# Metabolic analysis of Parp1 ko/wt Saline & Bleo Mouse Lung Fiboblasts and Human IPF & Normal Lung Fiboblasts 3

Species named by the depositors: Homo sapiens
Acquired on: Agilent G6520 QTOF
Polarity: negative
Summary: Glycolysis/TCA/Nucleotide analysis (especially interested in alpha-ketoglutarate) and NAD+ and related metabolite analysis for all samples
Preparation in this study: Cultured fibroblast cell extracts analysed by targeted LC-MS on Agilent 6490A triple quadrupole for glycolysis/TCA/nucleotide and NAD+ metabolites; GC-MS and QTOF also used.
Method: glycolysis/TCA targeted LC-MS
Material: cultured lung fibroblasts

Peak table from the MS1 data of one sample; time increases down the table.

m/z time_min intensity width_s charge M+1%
192.957 15.84 1.2e3 65 - -
152.936 15.84 1.0e3 16 - -
299.004 15.86 8.3e2 27 - -
232.923 15.87 2.5e3 22 - -
124.007 15.87 1.2e3 40 - -
249.035 15.89 2.7e3 80 - -
288.907 15.89 8.0e2 19 - -
706.993 15.94 2.4e3 128 - -
239.033 15.94 1.9e3 9 - -
241.216 15.94 1.7e3 116 - -
827.985 15.94 1.7e3 160 - -
785.979 15.94 1.5e3 3 - -
1042.037 15.94 1.5e3 34 - -
984.002 15.94 1.4e3 49 - -
171.137 15.94 1.3e3 64 - -
581.955 15.94 1.2e3 17 - -
961.003 15.94 8.2e2 6 - -
882.020 15.94 8.0e2 95 - -
897.012 15.94 7.9e2 6 - -
305.023 15.94 7.7e2 27 - -
210.930 15.96 1.2e3 8 - -
261.058 15.97 1.2e3 13 - -
507.029 15.97 9.2e2 11 - -
487.280 15.97 8.0e2 8 - -
477.268 15.99 2.0e3 12 1 39
455.084 15.99 1.9e3 35 - -
560.137 15.99 1.4e3 12 - -
621.331 15.99 9.2e2 13 - -
643.315 15.99 7.6e2 9 - -
565.320 16.01 1.1e3 17 - -
595.317 16.01 1.0e3 8 - -
347.029 16.01 8.3e2 13 - -
299.000 16.01 7.7e2 10 - -
939.998 16.01 7.6e2 34 - -
521.294 16.02 1.8e3 11 1 27
485.047 16.02 1.3e3 9 - -
695.463 16.02 1.2e3 22 1 55
318.079 16.02 9.0e2 4 - -
402.991 16.02 8.6e2 29 - -
433.244 16.04 2.8e3 13 1 21
